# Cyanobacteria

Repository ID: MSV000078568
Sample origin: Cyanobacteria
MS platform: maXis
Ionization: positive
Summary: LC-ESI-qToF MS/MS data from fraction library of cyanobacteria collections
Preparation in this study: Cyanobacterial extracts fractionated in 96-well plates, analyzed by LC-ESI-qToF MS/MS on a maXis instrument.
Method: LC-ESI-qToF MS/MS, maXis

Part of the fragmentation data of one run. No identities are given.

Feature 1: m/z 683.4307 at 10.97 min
• 90.981, 4
• 106.958, 5
• 147.066, 4
• 156.981, 5
• 158.958, 6
• 197.978, 4
• 217.140, 5
• 226.951, 14
• 232.125, 5
• 284.809, 6
• 294.947, 4
• 333.951, 4
• 362.930, 4
• 430.907, 5
• 449.143, 5
• 455.299, 5
• 503.231, 4
• 586.379, 4
• 613.341, 7
• 633.576, 4
• 638.758, 4
• 638.959, 5
• 663.089, 4
• 663.434, 5
• 680.459, 7
• 681.327, 4
• 681.704, 4
• 683.433, 100

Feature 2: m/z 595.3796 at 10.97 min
• 171.058, 5
• 171.136, 5
• 184.889, 10
• 226.951, 9
• 252.874, 5
• 254.875, 5
• 276.166, 4
• 280.306, 5
• 282.299, 5
• 282.329, 5
• 284.292, 5
• 296.340, 5
• 319.170, 6
• 362.923, 7
• 385.230, 5
• 388.851, 5
• 390.851, 9
• 392.936, 7
• 455.322, 7
• 498.225, 6
• 511.173, 5
• 522.343, 5
• 525.293, 14
• 527.341, 6
• 529.308, 5
• 541.507, 5
• 593.281, 8
• 595.384, 100

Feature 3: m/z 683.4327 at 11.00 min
• 158.962, 7
• 184.110, 3
• 184.889, 3
• 226.952, 11
• 243.943, 3
• 263.137, 4
• 269.170, 3
• 271.162, 4
• 303.707, 3
• 311.930, 3
• 321.867, 3
• 345.014, 3
• 362.927, 3
• 401.938, 5
• 444.876, 3
• 481.874, 4
• 483.883, 4
• 498.900, 3
• 513.660, 3
• 592.981, 3
• 598.918, 4
• 613.346, 11
• 634.881, 3
• 657.383, 3
• 679.486, 3
• 681.433, 5
• 681.502, 3
• 683.435, 100

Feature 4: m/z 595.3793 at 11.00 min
• 111.043, 8
• 155.065, 11
• 159.970, 7
• 184.896, 6
• 226.947, 10
• 227.959, 7
• 252.874, 6
• 254.283, 6
• 258.272, 6
• 265.966, 6
• 274.927, 6
• 294.906, 7
• 320.863, 10
• 388.838, 7
• 448.321, 6
• 455.310, 7
• 456.312, 6
• 456.846, 13
• 458.846, 6
• 459.797, 6
• 467.291, 6
• 483.498, 6
• 525.294, 15
• 527.274, 7
• 592.369, 11
• 593.368, 6
• 593.863, 6
• 595.379, 100

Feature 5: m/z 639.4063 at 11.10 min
• 108.078, 8
• 109.099, 6
• 129.991, 9
• 150.128, 7
• 155.087, 8
• 163.122, 12
• 184.886, 7
• 226.949, 8
• 228.955, 8
• 265.963, 8
• 286.949, 7
• 298.915, 7
• 300.971, 7
• 336.925, 11
• 367.067, 7
• 401.942, 7
• 430.922, 16
• 438.148, 9
• 478.296, 8
• 505.775, 7
• 517.529, 6
• 519.341, 8
• 556.217, 7
• 569.310, 20
• 570.303, 14
• 582.386, 8
• 624.503, 10
• 639.405, 100

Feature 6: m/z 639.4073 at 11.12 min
• 77.963, 8
• 108.092, 19
• 156.082, 7
• 158.965, 17
• 197.964, 9
• 216.897, 7
• 216.929, 7
• 226.948, 21
• 265.962, 19
• 283.253, 8
• 347.165, 7
• 363.942, 9
• 364.923, 7
• 365.075, 8
• 401.935, 8
• 430.908, 9
• 432.922, 7
• 433.933, 7
• 441.248, 9
• 450.498, 7
• 469.919, 10
• 499.381, 9
• 553.290, 12
• 569.305, 21
• 609.902, 8
• 636.697, 8
• 637.385, 12
• 639.409, 100

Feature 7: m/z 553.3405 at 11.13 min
• 108.081, 6
• 362.918, 4
• 420.877, 6
• 441.208, 7
• 442.225, 5
• 461.308, 4
• 485.767, 5
• 492.556, 4
• 497.279, 100
• 498.278, 36
• 499.283, 7
• 499.296, 5
• 500.288, 4
• 516.519, 6
• 529.505, 5
• 551.353, 49
• 551.593, 5
• 551.624, 4

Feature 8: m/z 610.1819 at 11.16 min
• 147.063, 36
• 148.067, 29
• 200.949, 33
• 221.081, 100
• 239.098, 25
• 267.001, 98
• 268.993, 25
• 270.955, 27
• 281.048, 70
• 282.051, 28
• 282.318, 34
• 283.047, 34
• 283.324, 39
• 285.008, 36
• 299.054, 32
• 301.073, 28
• 345.993, 26
• 355.069, 99
• 356.071, 36
• 400.979, 55
• 402.985, 30
• 415.064, 28
• 520.577, 33
• 577.135, 35
• 578.130, 26
• 594.159, 24
• 608.671, 55
• 610.178, 96

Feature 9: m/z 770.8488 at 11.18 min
• 122.114, 16
• 226.950, 96
• 230.992, 17
• 294.944, 30
• 320.854, 15
• 362.930, 43
• 391.344, 15
• 421.932, 21
• 430.912, 52
• 460.800, 17
• 469.932, 24
• 470.389, 17
• 498.898, 100
• 537.893, 19
• 544.345, 16
• 566.889, 58
• 631.130, 18
• 631.835, 17
• 634.878, 77
• 650.826, 17
• 656.102, 20
• 701.551, 15
• 702.861, 22
• 703.853, 19
• 767.526, 16
• 768.593, 17
• 769.240, 15
• 770.851, 17

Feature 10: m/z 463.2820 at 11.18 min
• 142.063, 7
• 150.958, 10
• 158.964, 6
• 216.929, 9
• 226.949, 28
• 260.956, 6
• 261.120, 7
• 272.087, 8
• 276.159, 8
• 294.939, 11
• 301.135, 7
• 311.206, 11
• 336.133, 6
• 348.791, 9
• 362.918, 6
• 385.234, 9
• 389.221, 8
• 393.212, 15
• 394.217, 15
• 397.236, 12
• 400.699, 7
• 424.221, 6
• 445.783, 9
• 457.218, 7
• 461.159, 7
• 461.224, 8
• 461.274, 9
• 463.279, 100

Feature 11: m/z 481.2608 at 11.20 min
• 141.158, 5
• 144.081, 8
• 149.123, 6
• 166.174, 5
• 176.074, 4
• 185.157, 5
• 191.209, 5
• 215.224, 5
• 226.947, 5
• 256.273, 6
• 284.285, 5
• 291.182, 5
• 311.185, 4
• 357.080, 6
• 359.151, 5
• 369.790, 4
• 409.084, 4
• 413.254, 7
• 437.223, 4
• 441.123, 5
• 441.299, 19
• 442.289, 12
• 462.523, 4
• 475.318, 5
• 478.226, 4
• 479.458, 6
• 479.571, 8
• 481.261, 100

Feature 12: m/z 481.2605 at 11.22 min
• 122.104, 7
• 155.119, 5
• 158.965, 5
• 167.104, 5
• 185.151, 5
• 190.901, 6
• 209.113, 5
• 267.295, 6
• 275.165, 5
• 281.006, 4
• 315.189, 5
• 319.102, 5
• 338.373, 5
• 352.395, 5
• 398.236, 5
• 406.179, 5
• 411.721, 6
• 415.210, 6
• 441.129, 4
• 441.295, 19
• 442.296, 7
• 446.275, 5
• 456.121, 5
• 459.314, 6
• 478.771, 7
• 479.245, 7
• 479.650, 5
• 481.263, 100

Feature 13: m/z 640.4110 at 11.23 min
• 99.044, 14
• 107.069, 13
• 186.089, 14
• 191.146, 13
• 213.121, 16
• 245.131, 12
• 260.885, 13
• 261.149, 14
• 266.960, 16
• 283.269, 13
• 294.120, 14
• 303.152, 13
• 313.323, 13
• 371.165, 14
• 394.931, 12
• 432.939, 13
• 436.291, 16
• 469.942, 12
• 498.892, 15
• 505.134, 14
• 533.382, 15
• 544.744, 16
• 569.317, 17
• 570.306, 13
• 637.383, 12
• 638.212, 16
• 638.671, 13
• 640.408, 100

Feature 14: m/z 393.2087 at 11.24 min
• 149.025, 15
• 158.968, 8
• 167.042, 5
• 181.047, 5
• 184.894, 5
• 226.947, 6
• 228.169, 6
• 265.159, 6
• 390.203, 5
• 391.204, 7
• 391.274, 5
• 393.209, 100

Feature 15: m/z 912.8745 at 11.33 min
• 142.940, 15
• 158.966, 11
• 218.922, 9
• 223.091, 10
• 226.950, 17
• 231.038, 10
• 265.959, 9
• 291.196, 9
• 299.070, 10
• 304.995, 9
• 348.911, 9
• 430.911, 14
• 437.886, 9
• 463.985, 9
• 480.530, 11
• 494.565, 100
• 495.567, 44
• 496.574, 9
• 522.608, 20
• 563.995, 10
• 572.958, 13
• 633.418, 9
• 641.519, 12
• 723.482, 9
• 840.867, 9
• 906.825, 10
• 908.672, 9
• 910.596, 9

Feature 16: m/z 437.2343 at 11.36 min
• 149.024, 3
• 150.026, 3
• 184.885, 3
• 197.975, 3
• 214.253, 3
• 216.918, 2
• 236.987, 3
• 252.874, 3
• 279.161, 3
• 285.098, 3
• 287.138, 2
• 298.165, 3
• 299.972, 3
• 300.959, 3
• 300.983, 3
• 302.130, 2
• 303.141, 4
• 310.157, 3
• 321.885, 3
• 358.394, 3
• 392.802, 3
• 394.172, 3
• 434.203, 5
• 434.286, 3
• 434.751, 4
• 435.164, 3
• 435.230, 6
• 437.236, 100

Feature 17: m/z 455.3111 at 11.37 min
• 184.890, 15
• 252.878, 7
• 252.967, 9
• 266.320, 8
• 275.102, 10
• 284.205, 8
• 289.094, 7
• 296.333, 7
• 315.154, 7
• 317.193, 7
• 320.868, 7
• 320.961, 9
• 352.100, 7
• 389.201, 7
• 395.097, 9
• 411.185, 7
• 411.302, 7
• 413.272, 12
• 415.283, 8
• 419.251, 8
• 420.344, 7
• 435.226, 7
• 452.517, 85
• 453.227, 14
• 453.329, 8
• 453.519, 45
• 453.797, 10
• 455.312, 100

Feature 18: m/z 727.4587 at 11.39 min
• 129.982, 7
• 158.963, 10
• 209.044, 6
• 226.952, 24
• 226.986, 6
• 239.136, 7
• 242.930, 7
• 249.919, 7
• 252.879, 11
• 268.253, 5
• 281.938, 5
• 297.242, 8
• 320.863, 8
• 320.900, 6
• 343.212, 6
• 391.915, 5
• 420.907, 6
• 430.929, 6
• 494.585, 6
• 573.482, 5
• 579.311, 6
• 592.831, 8
• 620.060, 5
• 657.379, 10
• 660.816, 5
• 685.435, 19
• 724.499, 6
• 727.460, 100

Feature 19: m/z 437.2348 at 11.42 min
• 129.989, 7
• 135.001, 7
• 184.890, 5
• 204.107, 8
• 214.253, 4
• 231.010, 5
• 236.989, 5
• 252.053, 8
• 252.877, 8
• 266.161, 6
• 279.154, 6
• 293.080, 5
• 299.149, 6
• 320.863, 13
• 322.853, 7
• 368.998, 6
• 371.169, 6
• 388.848, 5
• 429.954, 5
• 434.169, 7
• 434.232, 8
• 434.291, 5
• 435.194, 10
• 435.210, 5
• 435.227, 13
• 437.236, 100

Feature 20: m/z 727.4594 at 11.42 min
• 226.952, 20
• 228.967, 7
• 252.875, 7
• 265.969, 10
• 268.957, 13
• 271.080, 7
• 295.183, 8
• 301.169, 7
• 318.086, 7
• 322.832, 7
• 323.347, 7
• 336.929, 7
• 347.172, 8
• 402.937, 8
• 494.559, 8
• 522.880, 7
• 583.231, 7
• 592.790, 8
• 613.121, 8
• 628.643, 8
• 642.940, 8
• 657.361, 11
• 679.456, 7
• 685.428, 16
• 686.425, 12
• 687.265, 7
• 725.693, 8
• 727.460, 100

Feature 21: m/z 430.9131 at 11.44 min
• 158.964, 14
• 226.951, 100
• 227.955, 6
• 228.954, 4
• 415.253, 4
• 428.236, 5
• 429.247, 5
• 429.275, 6
• 429.315, 12

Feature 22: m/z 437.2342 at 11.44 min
• 167.029, 5
• 168.029, 5
• 181.114, 4
• 184.892, 4
• 186.889, 7
• 204.070, 7
• 215.259, 6
• 252.874, 3
• 301.215, 5
• 320.865, 8
• 321.864, 3
• 368.991, 4
• 372.958, 4
• 433.279, 5
• 435.213, 5
• 435.282, 6
• 437.234, 100

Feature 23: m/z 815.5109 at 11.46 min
• 80.922, 7
• 97.063, 8
• 189.159, 8
• 200.952, 9
• 226.950, 31
• 235.909, 10
• 291.186, 7
• 301.211, 8
• 362.936, 14
• 369.194, 9
• 393.936, 9
• 481.313, 7
• 494.554, 12
• 494.585, 7
• 514.758, 7
• 519.324, 12
• 524.338, 7
• 545.465, 7
• 545.856, 7
• 551.931, 8
• 552.853, 8
• 663.480, 7
• 702.860, 7
• 706.744, 7
• 746.631, 7
• 811.720, 11
• 813.842, 8
• 815.515, 100

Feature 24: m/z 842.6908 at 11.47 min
• 134.999, 9
• 158.965, 13
• 226.952, 100
• 227.951, 13
• 228.949, 9
• 247.202, 11
• 257.084, 10
• 266.987, 13
• 291.189, 17
• 292.197, 11
• 331.229, 10
• 363.919, 9
• 430.911, 18
• 431.909, 13
• 469.922, 9
• 498.901, 15
• 507.294, 10
• 566.882, 12
• 585.440, 13
• 609.412, 10
• 634.878, 13
• 636.866, 10
• 671.620, 11
• 678.425, 9
• 770.861, 9
• 771.483, 9
• 775.447, 10
• 842.691, 32

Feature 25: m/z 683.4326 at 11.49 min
• 94.061, 4
• 119.086, 3
• 177.132, 4
• 226.947, 7
• 238.828, 4
• 252.871, 3
• 263.147, 4
• 265.976, 3
• 280.896, 3
• 301.208, 3
• 343.010, 3
• 345.018, 4
• 346.794, 3
• 362.929, 6
• 427.865, 3
• 430.914, 4
• 500.698, 4
• 526.825, 3
• 536.844, 4
• 587.416, 4
• 613.335, 6
• 614.341, 7
• 634.871, 4
• 663.597, 4
• 681.392, 3
• 681.431, 5
• 681.621, 5
• 683.432, 100

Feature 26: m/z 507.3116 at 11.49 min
• 158.968, 46
• 221.142, 43
• 226.954, 51
• 233.829, 51
• 242.285, 47
• 250.256, 51
• 254.874, 43
• 277.140, 50
• 301.177, 47
• 309.751, 44
• 315.161, 46
• 433.735, 100
• 437.147, 50
• 437.238, 96
• 438.233, 85
• 442.294, 45
• 447.891, 46
• 459.220, 72
• 459.955, 44
• 460.271, 44
• 466.498, 55
• 469.335, 45
• 470.325, 57
• 502.472, 44
• 504.339, 80
• 504.520, 78
• 504.825, 56
• 505.327, 91

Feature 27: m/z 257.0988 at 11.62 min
• 173.097, 5
• 189.080, 7
• 239.022, 5
• 255.123, 5
• 255.150, 6
• 255.175, 5
• 257.100, 100

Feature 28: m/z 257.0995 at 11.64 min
• 147.115, 5
• 173.116, 6
• 185.038, 8
• 189.086, 6
• 189.165, 5
• 215.206, 5
• 222.921, 6
• 239.156, 5
• 255.191, 5
• 257.100, 100

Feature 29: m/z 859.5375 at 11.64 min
• 135.008, 9
• 158.961, 23
• 226.952, 32
• 264.951, 12
• 294.949, 13
• 320.854, 10
• 379.874, 10
• 398.833, 9
• 403.249, 13
• 431.909, 9
• 441.297, 10
• 447.382, 10
• 489.318, 9
• 491.919, 15
• 494.564, 15
• 495.563, 12
• 496.583, 9
• 502.883, 11
• 523.336, 10
• 527.889, 10
• 556.875, 12
• 566.914, 9
• 592.803, 9
• 610.910, 10
• 727.469, 10
• 728.795, 13
• 857.703, 10
• 859.536, 100

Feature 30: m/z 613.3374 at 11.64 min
• 108.083, 10
• 158.960, 9
• 183.056, 9
• 221.082, 8
• 226.952, 8
• 281.040, 10
• 282.316, 14
• 283.315, 9
• 284.319, 8
• 287.148, 8
• 355.069, 10
• 408.968, 8
• 410.084, 10
• 476.152, 9
• 491.094, 9
• 501.184, 8
• 501.344, 9
• 520.571, 13
• 523.609, 9
• 544.531, 10
• 551.487, 8
• 565.952, 9
• 578.382, 9
• 609.111, 8
• 610.646, 8
• 611.316, 12
• 611.356, 15
• 613.340, 100

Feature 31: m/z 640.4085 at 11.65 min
• 127.033, 12
• 129.985, 11
• 226.252, 14
• 226.957, 36
• 261.139, 14
• 265.968, 34
• 282.302, 13
• 325.071, 15
• 364.938, 11
• 371.188, 11
• 427.214, 12
• 430.904, 11
• 432.926, 11
• 436.046, 13
• 440.939, 24
• 445.208, 12
• 499.261, 14
• 505.860, 15
• 520.617, 12
• 557.255, 12
• 569.327, 20
• 575.294, 11
• 592.690, 11
• 615.370, 15
• 631.941, 13
• 637.722, 13
• 638.399, 11
• 640.415, 100

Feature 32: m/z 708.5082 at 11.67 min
• 132.985, 6
• 135.005, 5
• 165.016, 6
• 226.946, 10
• 226.992, 7
• 236.983, 5
• 302.875, 5
• 338.135, 6
• 382.781, 6
• 384.125, 6
• 439.202, 27
• 440.210, 9
• 495.266, 79
• 496.267, 28
• 497.275, 9
• 551.325, 51
• 552.327, 18
• 607.392, 13
• 608.394, 19
• 639.393, 7
• 640.983, 6
• 662.515, 8
• 663.453, 100
• 664.454, 26
• 665.461, 13
• 705.293, 6
• 706.423, 6
• 708.508, 51

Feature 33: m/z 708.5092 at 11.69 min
• 226.953, 4
• 383.139, 5
• 439.203, 34
• 440.209, 5
• 495.265, 100
• 496.270, 43
• 497.272, 15
• 551.327, 45
• 552.333, 16
• 553.340, 5
• 554.330, 4
• 607.392, 26
• 608.393, 5
• 609.391, 9
• 663.451, 63
• 664.455, 36
• 665.459, 7
• 708.510, 62

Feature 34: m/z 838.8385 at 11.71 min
• 158.965, 11
• 172.109, 8
• 173.077, 100
• 174.079, 15
• 174.128, 7
• 177.135, 7
• 223.203, 8
• 226.951, 57
• 227.958, 12
• 291.190, 18
• 294.937, 10
• 297.008, 7
• 362.923, 19
• 401.931, 10
• 430.909, 27
• 498.894, 18
• 566.884, 29
• 585.449, 22
• 586.452, 10
• 634.877, 9
• 696.804, 7
• 702.861, 17
• 703.862, 8
• 712.925, 6
• 767.486, 7
• 770.850, 12
• 770.942, 7
• 838.836, 13

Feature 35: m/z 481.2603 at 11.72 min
• 133.081, 6
• 141.130, 6
• 158.968, 9
• 191.066, 8
• 197.969, 6
• 214.116, 5
• 216.909, 6
• 217.120, 6
• 266.967, 7
• 315.182, 5
• 343.965, 5
• 350.186, 5
• 359.122, 5
• 383.170, 6
• 418.962, 5
• 439.144, 5
• 439.332, 6
• 441.295, 11
• 442.293, 5
• 464.357, 6
• 478.538, 4
• 479.260, 9
• 481.261, 100

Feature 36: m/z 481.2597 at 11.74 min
• 155.072, 6
• 159.968, 5
• 183.215, 6
• 226.966, 6
• 238.253, 6
• 243.250, 6
• 245.131, 6
• 255.290, 6
• 281.010, 7
• 314.130, 6
• 326.878, 5
• 347.143, 6
• 349.025, 6
• 365.821, 7
• 370.261, 7
• 413.181, 6
• 413.264, 7
• 414.270, 6
• 415.011, 6
• 415.259, 6
• 441.134, 11
• 441.295, 10
• 444.356, 5
• 461.262, 7
• 474.803, 5
• 478.537, 5
• 479.212, 7
• 481.261, 100

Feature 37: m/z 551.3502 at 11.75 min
• 186.083, 11
• 226.947, 9
• 231.134, 9
• 243.119, 9
• 245.072, 9
• 280.993, 9
• 284.287, 11
• 293.258, 10
• 297.327, 9
• 323.183, 10
• 325.003, 10
• 326.353, 12
• 368.781, 10
• 377.264, 9
• 378.913, 11
• 385.262, 12
• 453.223, 8
• 481.259, 33
• 482.276, 22
• 483.275, 9
• 492.564, 9
• 508.546, 30
• 508.616, 10
• 509.549, 17
• 548.577, 9
• 549.054, 9
• 549.344, 9
• 551.353, 100

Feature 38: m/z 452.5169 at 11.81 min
• 128.956, 10
• 141.125, 7
• 158.965, 6
• 181.806, 8
• 188.828, 9
• 217.108, 7
• 226.954, 6
• 282.948, 8
• 297.990, 7
• 363.863, 7
• 366.914, 7
• 384.020, 8
• 385.152, 6
• 393.211, 10
• 394.212, 6
• 410.314, 9
• 413.261, 9
• 414.278, 13
• 419.748, 6
• 421.230, 9
• 449.368, 8
• 450.258, 6
• 450.300, 6
• 452.519, 100

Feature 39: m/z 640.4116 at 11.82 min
• 86.007, 20
• 130.159, 20
• 135.010, 24
• 136.111, 19
• 158.959, 25
• 170.089, 23
• 174.954, 26
• 186.073, 22
• 200.092, 21
• 226.952, 43
• 260.172, 21
• 302.176, 23
• 362.922, 42
• 379.921, 20
• 399.195, 21
• 401.935, 56
• 437.107, 20
• 438.181, 19
• 440.906, 19
• 507.970, 23
• 566.892, 26
• 569.405, 23
• 610.326, 25
• 613.417, 23
• 623.256, 19
• 637.396, 27
• 638.349, 26
• 640.415, 100

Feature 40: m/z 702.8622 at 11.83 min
• 156.989, 12
• 158.966, 34
• 191.165, 11
• 197.975, 18
• 226.951, 97
• 239.234, 11
• 283.186, 10
• 294.941, 12
• 318.868, 10
• 349.189, 11
• 362.926, 44
• 430.913, 100
• 431.024, 11
• 431.911, 12
• 439.201, 10
• 465.233, 11
• 466.130, 11
• 469.923, 11
• 495.262, 15
• 497.204, 11
• 498.901, 30
• 499.915, 15
• 566.882, 15
• 599.396, 12
• 616.403, 10
• 634.874, 10
• 639.409, 13
• 663.451, 11

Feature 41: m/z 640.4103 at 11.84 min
• 130.157, 25
• 151.122, 15
• 158.963, 23
• 170.097, 14
• 226.951, 20
• 227.955, 13
• 229.148, 14
• 243.943, 13
• 283.273, 13
• 300.966, 14
• 304.981, 16
• 362.937, 13
• 367.082, 13
• 379.913, 13
• 401.936, 14
• 440.204, 13
• 450.515, 13
• 479.537, 13
• 489.270, 14
• 507.199, 15
• 541.285, 15
• 553.304, 14
• 556.218, 14
• 575.376, 14
• 610.340, 14
• 637.393, 26
• 638.180, 14
• 640.411, 100

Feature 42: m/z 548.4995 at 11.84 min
• 130.173, 17
• 133.086, 18
• 140.143, 20
• 156.070, 16
• 171.004, 18
• 226.948, 16
• 254.272, 22
• 254.296, 20
• 265.964, 16
• 266.970, 24
• 299.018, 16
• 301.170, 18
• 341.971, 15
• 378.146, 17
• 392.432, 22
• 441.295, 16
• 464.518, 16
• 465.516, 16
• 481.260, 90
• 482.275, 15
• 504.312, 16
• 508.535, 51
• 521.303, 18
• 522.289, 19
• 545.279, 16
• 545.330, 17
• 545.363, 35
• 548.501, 100

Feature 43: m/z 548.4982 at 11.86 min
• 158.980, 14
• 197.978, 15
• 226.950, 15
• 243.113, 13
• 243.940, 18
• 245.066, 16
• 296.865, 14
• 298.361, 13
• 305.176, 20
• 309.986, 14
• 327.138, 14
• 349.186, 14
• 377.143, 15
• 393.043, 17
• 435.378, 15
• 440.463, 14
• 442.311, 20
• 481.260, 76
• 482.274, 14
• 486.936, 14
• 508.545, 36
• 509.540, 13
• 518.974, 14
• 529.377, 23
• 545.288, 14
• 545.502, 14
• 546.503, 14
• 548.500, 100

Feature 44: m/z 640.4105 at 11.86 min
• 130.157, 34
• 136.113, 40
• 153.125, 12
• 165.016, 12
• 194.771, 16
• 197.981, 16
• 209.038, 14
• 226.953, 27
• 252.265, 13
• 253.180, 13
• 265.972, 12
• 269.987, 14
• 284.275, 13
• 304.981, 12
• 310.315, 12
• 333.955, 14
• 360.239, 13
• 368.869, 12
• 377.191, 15
• 406.120, 12
• 411.254, 12
• 437.155, 13
• 481.260, 16
• 539.356, 12
• 553.274, 12
• 637.354, 13
• 638.672, 13
• 640.411, 100

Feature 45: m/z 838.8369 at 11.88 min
• 158.965, 18
• 213.109, 7
• 226.952, 100
• 227.955, 17
• 265.962, 11
• 291.195, 14
• 291.862, 10
• 292.195, 12
• 294.939, 12
• 313.288, 7
• 325.039, 8
• 362.929, 28
• 430.913, 17
• 469.918, 8
• 494.554, 7
• 498.898, 17
• 499.902, 11
• 537.905, 10
• 563.457, 14
• 566.889, 32
• 585.446, 28
• 628.499, 9
• 634.879, 11
• 635.882, 11
• 702.867, 23
• 714.979, 9
• 770.847, 24
• 771.490, 9

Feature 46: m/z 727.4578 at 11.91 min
• 116.845, 4
• 129.986, 4
• 149.016, 4
• 158.964, 7
• 175.033, 5
• 199.094, 4
• 226.954, 11
• 249.910, 4
• 270.981, 5
• 311.255, 4
• 362.925, 4
• 415.332, 4
• 430.915, 11
• 450.165, 5
• 533.833, 5
• 541.368, 4
• 657.388, 4
• 659.426, 4
• 685.434, 42
• 686.448, 19
• 686.536, 5
• 686.838, 4
• 687.429, 6
• 725.381, 5
• 725.512, 6
• 725.638, 6
• 725.866, 4
• 727.457, 100

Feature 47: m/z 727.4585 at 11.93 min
• 129.987, 7
• 145.958, 6
• 215.186, 5
• 226.043, 7
• 226.948, 8
• 245.104, 7
• 249.926, 5
• 252.875, 7
• 265.963, 5
• 301.070, 6
• 320.862, 5
• 339.334, 8
• 420.883, 5
• 425.153, 6
• 510.347, 6
• 573.969, 6
• 588.478, 6
• 641.393, 6
• 657.367, 10
• 657.756, 7
• 683.593, 6
• 685.440, 28
• 686.435, 15
• 687.435, 8
• 688.428, 5
• 694.407, 6
• 725.485, 7
• 727.460, 100

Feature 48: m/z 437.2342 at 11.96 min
• 111.081, 5
• 121.031, 5
• 130.989, 11
• 149.027, 6
• 190.121, 4
• 201.039, 9
• 252.879, 6
• 268.296, 5
• 273.061, 4
• 279.155, 4
• 297.681, 4
• 300.953, 6
• 320.863, 4
• 321.857, 6
• 367.285, 4
• 371.170, 4
• 375.257, 4
• 406.212, 7
• 435.214, 6
• 435.243, 6
• 437.236, 100

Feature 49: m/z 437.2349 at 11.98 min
• 149.016, 10
• 158.962, 5
• 165.014, 5
• 184.886, 5
• 185.881, 5
• 188.987, 5
• 232.972, 4
• 252.882, 4
• 271.116, 6
• 289.142, 5
• 301.173, 5
• 320.860, 8
• 371.171, 6
• 384.719, 6
• 419.370, 8
• 435.212, 6
• 435.303, 4
• 437.237, 100

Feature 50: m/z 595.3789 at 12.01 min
• 158.962, 13
• 173.076, 7
• 184.883, 6
• 186.889, 7
• 199.094, 7
• 226.253, 7
• 243.126, 7
• 282.316, 13
• 284.296, 9
• 287.044, 6
• 296.325, 7
• 306.115, 6
• 307.293, 8
• 362.924, 9
• 392.944, 7
• 415.291, 9
• 420.883, 7
• 493.536, 8
• 494.556, 7
• 521.316, 7
• 525.284, 25
• 526.284, 11
• 547.260, 11
• 550.622, 8
• 591.625, 10
• 592.361, 8
• 593.315, 7
• 595.379, 100

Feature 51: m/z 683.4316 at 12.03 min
• 95.048, 6
• 126.979, 6
• 145.809, 6
• 173.083, 6
• 226.949, 16
• 265.972, 8
• 272.156, 7
• 282.316, 6
• 283.260, 6
• 285.145, 7
• 305.158, 6
• 329.225, 6
• 347.829, 6
• 380.992, 6
• 419.194, 7
• 510.576, 10
• 525.278, 6
• 555.350, 7
• 597.339, 8
• 613.344, 16
• 613.408, 7
• 614.354, 13
• 615.363, 7
• 642.008, 7
• 681.375, 13
• 681.542, 6
• 681.783, 6
• 683.432, 100
